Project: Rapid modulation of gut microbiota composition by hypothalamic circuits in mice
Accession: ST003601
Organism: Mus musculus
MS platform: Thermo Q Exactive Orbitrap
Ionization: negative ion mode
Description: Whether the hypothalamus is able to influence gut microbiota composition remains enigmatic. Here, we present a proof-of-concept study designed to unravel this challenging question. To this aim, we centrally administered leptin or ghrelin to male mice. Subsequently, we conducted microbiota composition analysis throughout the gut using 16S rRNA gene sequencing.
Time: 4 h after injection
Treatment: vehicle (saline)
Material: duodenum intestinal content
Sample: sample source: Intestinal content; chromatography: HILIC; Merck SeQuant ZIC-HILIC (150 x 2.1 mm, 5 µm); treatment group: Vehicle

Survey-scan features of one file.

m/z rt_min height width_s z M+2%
73.0296 4.88 8.4e4 49 - -
332.1466 4.88 8.2e4 16 - -
268.0306 4.88 7.9e4 23 - -
195.0342 4.88 7.8e4 23 - -
236.0604 4.88 7.7e4 16 - -
82.9465 4.88 7.5e4 42 - -
196.9765 4.88 7.5e4 20 - -
507.2227 4.88 7.4e4 20 - -
243.0092 4.88 7.3e4 26 - -
363.1299 4.88 6.8e4 23 - -
128.9843 4.88 6.8e4 43 - -
188.0233 4.88 6.3e4 23 - -
189.0048 4.88 6.1e4 20 - -
249.0616 4.88 6.0e4 23 - -
140.0114 4.88 5.9e4 75 - -
138.9719 4.88 5.7e4 26 - -
110.9771 4.88 5.6e4 46 - -
125.0005 4.88 5.5e4 23 - -
85.0048 4.88 5.3e4 36 - -
125.0369 4.88 5.3e4 140 - -
112.9827 4.88 4.9e4 20 - -
212.9996 4.88 4.9e4 16 - -
164.0478 4.88 4.6e4 30 - -
136.9926 4.88 4.6e4 30 - -
136.0528 4.88 4.4e4 59 - -
305.0127 4.88 4.3e4 30 - -
274.0234 4.88 4.3e4 30 - -
311.1686 4.88 4.3e4 59 - -
192.0677 4.88 4.2e4 111 - -
265.1477 4.88 4.1e4 59 - -
156.0676 4.88 3.9e4 36 - -
162.0320 4.88 3.8e4 16 - -
152.9874 4.88 3.7e4 26 - -
139.0161 4.88 3.6e4 72 - -
140.9875 4.88 3.5e4 39 - -
136.0163 4.88 3.2e4 30 - -
313.2387 4.88 2.9e4 39 - -
666.1644 4.88 2.6e4 23 - -
570.3111 4.94 5.5e5 26 1 -
129.0207 4.94 4.2e5 43 1 -
175.0257 4.94 4.1e5 39 - -
196.0552 4.94 2.6e5 43 1 -
440.1699 4.94 2.2e5 13 - -
241.0125 4.94 2.0e5 23 - -
228.9826 4.94 1.9e5 137 - -
375.1318 4.94 1.8e5 16 - -
411.1079 4.94 1.7e5 13 - -
467.1887 4.94 1.6e5 13 - -
111.0101 4.94 1.4e5 59 - -
183.0053 4.94 1.4e5 39 - -
530.2790 4.94 1.3e5 26 - -
255.0884 4.94 1.2e5 16 - -
359.1575 4.94 1.2e5 16 - -
261.0192 4.94 1.1e5 20 - -
122.9771 4.94 1.0e5 36 - -
204.0705 4.94 1.0e5 43 - -
211.0021 4.94 1.0e5 20 - -
236.0053 4.94 9.3e4 23 - -
208.9862 4.94 9.2e4 20 - -
392.1750 4.94 9.1e4 30 - -
243.9924 4.94 8.8e4 26 - -
139.0049 4.94 8.8e4 30 - -
156.0063 4.94 8.6e4 23 - -
738.5094 4.94 8.2e4 23 - -
186.0419 4.94 8.0e4 23 - -
239.0596 4.94 7.9e4 23 - -
161.0466 4.94 7.6e4 52 - -
145.0154 4.94 7.2e4 33 - -
159.0313 4.94 6.3e4 39 - -
199.0384 4.94 6.0e4 26 - -
137.0005 4.94 5.6e4 49 - -
121.0308 4.94 5.5e4 72 - -
224.0568 4.94 5.4e4 16 - -
105.0167 4.94 5.4e4 23 - -
138.8614 4.94 4.8e4 20 - -
177.0417 4.94 4.7e4 20 - -
84.9437 4.94 4.4e4 52 - -
185.0142 4.94 4.3e4 20 - -
136.9754 4.94 4.0e4 72 - -
131.0726 4.94 3.9e4 81 - -
229.0879 4.94 3.7e4 131 - -
127.0050 4.94 3.4e4 20 - -
88.9886 4.94 3.2e4 23 - -
327.0755 4.99 5.3e5 13 1 32
66.0097 4.99 4.1e5 56 - -
182.9824 4.99 4.1e5 49 - -
354.0944 4.99 2.9e5 17 - -
806.3934 4.99 2.5e5 20 1 -
245.9842 4.99 2.0e5 33 - -
225.0079 4.99 1.3e5 33 - -
804.3770 4.99 1.2e5 17 - -
80.9655 4.99 7.3e4 26 - -
182.9231 4.99 6.8e4 75 - -
114.0209 4.99 6.7e4 49 - -
228.9027 4.99 4.2e4 127 - -
238.0208 4.99 3.9e4 26 - -
122.0263 4.99 3.4e4 23 - -
535.1674 5.05 6.5e5 17 - -
333.0941 5.05 3.1e5 17 - -
337.1043 5.05 1.4e5 17 - -
61.9864 5.05 9.2e4 20 - -
126.0322 5.05 7.8e4 39 - -
443.1320 5.10 6.5e5 13 1 -
756.3422 5.10 5.7e5 17 1 -
357.0554 5.10 3.1e5 13 - -
539.1810 5.10 2.6e5 20 - -
390.0979 5.10 2.1e5 17 - -
371.0058 5.10 1.5e5 17 - -
373.0029 5.10 1.3e5 13 - -
265.0189 5.10 1.2e5 16 - -
200.0569 5.10 1.1e5 20 - -
140.0366 5.10 1.1e5 39 - -
110.0260 5.10 8.2e4 23 - -
650.3243 5.10 6.1e4 13 - -
106.0058 5.10 6.0e4 43 - -
714.5098 5.10 5.4e4 23 - -
310.9322 5.10 4.4e4 39 - -
280.9662 5.10 4.3e4 13 - -
126.9538 5.10 4.2e4 33 - -
134.0374 5.10 3.1e4 23 - -
257.0527 5.16 5.5e5 16 - -
664.3033 5.16 3.5e5 20 1 -
187.0037 5.16 2.8e5 16 - -
377.0839 5.16 2.7e5 13 - -
197.0323 5.16 2.1e5 16 - -
362.1029 5.16 1.4e5 16 - -
108.0215 5.16 1.2e5 13 - -
278.9694 5.16 1.0e5 16 - -
189.0006 5.16 8.6e4 13 - -
241.0584 5.16 7.3e4 13 - -
158.0469 5.16 7.3e4 23 - -
91.0292 5.16 6.7e4 55 - -
112.9828 5.16 5.2e4 20 - -
391.1552 5.16 4.4e4 33 - -
221.0016 5.16 4.3e4 59 - -
150.9927 5.21 7.6e4 78 - -
437.2676 5.21 5.7e4 13 - -
114.9910 5.21 5.2e4 75 - -
228.0517 5.21 4.8e4 36 - -
325.0417 5.21 3.5e4 16 - -
158.0580 5.21 2.4e4 29 - -
188.0936 5.27 1.5e5 13 - -
144.1041 5.27 1.2e5 13 - -
155.0474 5.27 1.0e5 26 - -
236.0530 5.27 8.2e4 13 - -
182.9247 5.27 5.8e4 36 - -
146.0372 5.27 4.2e4 33 - -
115.0049 5.32 7.7e5 39 1 -
132.8690 5.32 5.7e5 13 - -
133.0208 5.32 1.6e5 29 - -
117.0571 5.32 5.0e4 26 - -
134.8663 5.37 3.6e5 36 - -
144.0676 5.37 3.4e4 29 - -
161.0110 5.37 2.9e4 29 - -
80.9752 5.43 5.7e5 84 - -
136.8643 5.43 1.7e5 29 - -
648.3068 5.43 4.6e4 23 - -
187.0985 5.43 4.2e4 101 - -
132.9931 5.48 7.5e5 23 - -
145.0153 5.48 5.8e5 13 - -
229.0064 5.48 1.6e5 26 - -
90.9814 5.48 1.6e5 104 - -
130.0239 5.48 3.5e4 26 - -
239.9975 5.53 1.2e5 42 - -
85.0300 5.53 9.2e4 75 - -
185.0574 5.53 8.3e4 13 - -
229.0098 5.53 6.6e4 19 - -
79.9560 5.53 2.8e4 13 - -
217.0834 5.59 4.4e4 16 - -
194.1042 5.59 4.0e4 39 - -
71.7951 5.59 3.2e4 26 - -
183.0570 5.64 4.5e4 19 - -
91.9907 5.75 1.8e5 78 - -
519.2885 5.75 6.7e4 19 - -
408.0905 5.80 2.3e5 16 - -
125.9301 5.80 1.5e5 55 - -
168.9822 5.80 7.9e4 16 - -
514.3174 5.86 7.4e5 39 - -
514.3364 5.86 3.4e5 35 1 -
514.2223 5.86 2.1e5 26 - -
513.9746 5.86 1.5e5 32 - -
706.3137 5.86 9.7e4 71 - -
271.1272 5.86 9.5e4 32 - -
498.2499 5.86 5.4e4 26 - -
480.2757 5.86 5.1e4 29 - -
204.0341 5.86 4.5e4 13 - -
128.5745 5.91 7.0e5 29 - -
515.3194 5.91 4.2e5 29 - -
128.8252 5.91 1.9e5 26 - -
515.6040 5.91 5.7e4 19 - -
514.3475 5.96 2.5e5 32 - -
68.9951 5.96 1.8e5 19 - -
514.6062 5.96 7.6e4 32 - -
79.9534 5.96 4.2e4 52 - -
94.0121 5.96 3.2e4 35 - -
357.0798 6.02 6.6e5 13 - -
547.2945 6.02 1.1e5 19 - -
182.9817 6.07 1.7e5 39 - -
152.9970 6.07 3.8e4 29 - -
296.9817 6.07 3.7e4 13 - -
90.9877 6.07 3.2e4 58 - -
128.0706 6.13 5.5e5 13 - -
286.0026 6.13 5.4e5 13 - -
312.9992 6.13 3.0e5 13 - -
128.3213 6.13 1.4e5 13 - -
271.9028 6.13 8.9e4 13 - -
511.9635 6.13 7.4e4 13 - -
526.2468 6.13 6.9e4 13 - -
453.3048 6.13 4.0e4 16 - -
512.3012 6.18 6.5e5 13 - -
136.0357 6.18 4.9e4 59 - -
147.0314 6.18 3.3e4 29 - -
203.0681 6.23 6.4e5 16 - -
247.0935 6.23 5.6e5 13 - -
68.9957 6.23 5.1e5 19 - -
528.2633 6.23 4.2e5 13 1 -
230.9986 6.23 1.7e5 33 - -
254.0150 6.23 1.2e5 29 - -
173.0576 6.23 1.0e5 10 - -
204.0341 6.23 4.9e4 20 - -
183.0558 6.23 4.5e4 29 - -
162.9834 6.23 4.5e4 43 - -
555.2739 6.29 6.3e5 10 - -
226.9969 6.29 2.3e5 23 - -
134.8663 6.29 2.2e5 13 - -
244.0942 6.29 7.9e4 10 - -
127.0161 6.29 4.3e4 39 - -
94.0054 6.29 3.9e4 36 - -
169.0517 6.29 3.9e4 26 - -
118.0173 6.29 3.3e4 20 - -
182.9829 6.34 2.5e5 23 - -
706.3131 6.34 2.1e5 20 1 -
228.9826 6.34 9.5e4 20 - -
91.0192 6.34 4.0e4 43 - -
182.9234 6.34 3.6e4 43 - -
159.0786 6.34 2.7e4 30 - -
433.2364 6.40 1.1e5 20 - -
516.2396 6.40 7.1e4 16 - -
375.2754 6.40 4.5e4 23 - -
112.9890 6.40 4.4e4 39 - -
94.0121 6.40 3.5e4 26 - -
507.2733 6.45 3.6e5 13 - -
774.5476 6.45 3.5e5 13 1 18
216.0994 6.45 1.9e5 13 - -
513.9788 6.45 1.1e5 23 - -
124.9563 6.45 8.6e4 36 - -
499.2933 6.45 6.0e4 23 - -
183.0052 6.45 4.9e4 36 - -
91.0118 6.45 4.5e4 36 - -
150.9926 6.45 3.5e4 30 - -
178.9782 6.45 3.1e4 39 - -
134.0189 6.51 5.8e5 33 - -
746.5142 6.51 4.4e5 13 1 -
182.9862 6.51 3.5e5 26 - -
750.5483 6.51 2.6e5 16 1 -
748.5310 6.51 1.3e5 20 1 -
222.0810 6.51 1.1e5 13 - -
467.3027 6.51 3.9e4 33 - -
192.0345 6.51 3.6e4 29 - -
161.0467 6.51 3.6e4 43 - -
191.9949 6.51 2.9e4 29 - -
158.0583 6.51 2.8e4 23 - -
722.5150 6.56 3.0e5 13 1 -
483.2733 6.62 4.2e5 10 - -
508.2215 6.62 4.1e5 16 - -
790.5418 6.62 4.1e5 13 1 -
762.5115 6.62 3.1e5 10 - -
764.5264 6.62 3.0e5 20 1 -
704.2985 6.62 1.1e5 13 - -
196.0552 6.62 3.6e4 17 - -
325.2388 6.62 3.2e4 16 - -
738.5092 6.67 7.3e5 13 - -
161.0102 6.67 1.6e5 10 - -
740.5246 6.73 6.8e5 13 - -
168.9822 6.73 1.3e5 13 - -
857.5230 6.78 1.5e5 23 1 -
714.5095 6.84 7.4e5 13 - -
80.9655 6.84 1.8e5 20 - -
91.0142 6.89 5.8e4 91 - -
861.5522 6.94 6.0e5 13 - -
514.6029 6.94 3.5e5 29 - -
271.1274 6.94 1.3e5 59 - -
128.8252 7.05 6.3e5 19 - -
513.9803 7.05 3.7e5 23 - -
79.9557 7.05 9.2e4 32 - -
129.0757 7.05 8.1e4 16 - -
514.5948 7.10 4.8e5 22 1 -
91.9904 7.10 4.3e5 29 - -
287.6115 7.10 4.1e5 10 - -
723.4810 7.10 3.3e5 13 2 -
496.2713 7.10 2.8e5 22 - -
514.3805 7.10 1.9e5 23 - -
79.9535 7.10 1.0e5 19 - -
145.0154 7.21 5.8e5 39 - -
132.8691 7.21 5.7e5 10 - -
112.9891 7.21 4.4e5 52 - -
71.0139 7.21 3.9e5 16 - -
90.9804 7.21 1.7e5 45 - -
136.8644 7.21 1.6e5 10 - -
124.9563 7.21 1.5e5 55 - -
133.0097 7.21 1.4e5 13 - -
171.0786 7.21 1.0e5 58 - -
183.0008 7.21 9.7e4 23 - -
122.0010 7.21 3.8e4 16 - -
183.0552 7.21 3.6e4 32 - -
66.0097 7.27 1.7e5 23 - -
409.2359 7.27 1.3e5 32 - -
223.0464 7.27 8.1e4 10 - -
595.3184 7.27 5.3e4 19 - -
810.5313 7.32 4.1e5 13 - -
358.0451 7.32 3.2e5 13 - -
277.1557 7.32 2.6e5 13 - -
189.0358 7.32 1.3e5 23 - -
592.8655 7.32 1.1e5 19 2 -
425.2769 7.32 1.0e5 13 - -
812.5437 7.32 6.8e4 16 - -
453.3048 7.32 5.7e4 29 - -
125.0369 7.32 5.2e4 29 - -
311.1685 7.32 3.9e4 26 - -
232.9857 7.37 4.0e5 13 - -
305.0467 7.37 2.2e5 13 - -
241.9802 7.37 1.6e5 19 - -
133.0199 7.37 1.1e5 52 - -
592.3633 7.37 9.2e4 13 1 -
133.0564 7.37 4.4e4 16 - -
126.9236 7.43 6.2e5 13 - -
124.9256 7.43 5.6e5 13 - -
254.9334 7.43 3.2e5 13 - -
252.9355 7.43 3.1e5 13 - -
182.9825 7.43 2.4e5 29 - -
430.0113 7.43 2.2e5 13 - -
146.0471 7.43 2.2e5 45 - -
428.0134 7.43 2.1e5 13 - -
220.7674 7.43 2.0e5 13 - -
328.2244 7.43 1.5e5 13 - -
228.9722 7.43 1.3e5 19 - -
758.5008 7.43 1.0e5 10 - -
134.0009 7.43 8.2e4 58 - -
178.9781 7.43 8.0e4 58 - -
177.0415 7.43 6.7e4 26 - -
313.2387 7.43 5.4e4 29 - -
239.0298 7.43 4.7e4 19 - -
144.0315 7.43 4.7e4 32 - -
327.2545 7.43 4.1e4 23 - -
165.0316 7.43 3.9e4 29 - -
141.0319 7.43 3.5e4 26 - -
503.1776 7.48 7.6e5 13 1 -
111.0101 7.48 7.5e5 48 - -
128.9343 7.48 7.2e5 55 - -
68.9958 7.48 6.5e5 39 - -
266.0879 7.48 6.3e5 13 - -
300.0089 7.48 6.0e5 10 - -
160.0448 7.48 5.9e5 23 - -
178.8162 7.48 5.8e5 13 - -
283.0782 7.48 5.4e5 16 - -
154.9997 7.48 5.4e5 49 1 -
71.0139 7.48 5.4e5 29 - -
302.0068 7.48 5.0e5 10 - -
222.7653 7.48 4.6e5 13 - -
261.0072 7.48 4.3e5 13 - -
176.8183 7.48 3.9e5 13 - -
224.7634 7.48 3.9e5 13 - -
75.0090 7.48 3.7e5 72 - -
73.0296 7.48 3.5e5 32 - -
180.8140 7.48 2.5e5 13 - -
90.9813 7.48 2.5e5 23 - -
279.2329 7.48 2.4e5 45 1 -
66.0097 7.48 2.3e5 39 - -
256.0594 7.48 2.1e5 23 - -
230.9985 7.48 2.0e5 58 - -
205.0358 7.48 1.9e5 42 - -
129.0400 7.48 1.9e5 26 - -
399.2754 7.48 1.8e5 39 - -
152.9875 7.48 1.6e5 19 - -
161.0102 7.48 1.5e5 45 - -
103.0048 7.48 1.5e5 46 - -
150.0363 7.48 1.5e5 26 - -
184.9936 7.48 1.4e5 71 - -
145.0518 7.48 1.3e5 52 - -
101.0255 7.48 1.2e5 23 - -
172.0264 7.48 1.1e5 36 - -
172.0991 7.48 1.1e5 36 - -
190.0551 7.48 1.1e5 23 - -
138.0208 7.48 9.7e4 58 - -
160.0627 7.48 9.7e4 23 - -
210.0447 7.48 9.7e4 13 - -
121.0308 7.48 9.5e4 55 - -
218.9655 7.48 8.4e4 58 - -
72.9933 7.48 8.3e4 62 - -
325.2386 7.48 7.5e4 52 - -
159.0674 7.48 7.3e4 32 - -
193.0362 7.48 7.3e4 29 - -
360.1965 7.48 7.2e4 13 - -
118.9054 7.48 7.0e4 52 - -
136.0528 7.48 6.9e4 52 - -
84.0096 7.48 6.6e4 23 - -
263.0406 7.48 6.4e4 32 - -
201.1254 7.48 5.8e4 26 - -
182.0467 7.48 5.6e4 29 - -
144.0031 7.48 5.4e4 29 - -
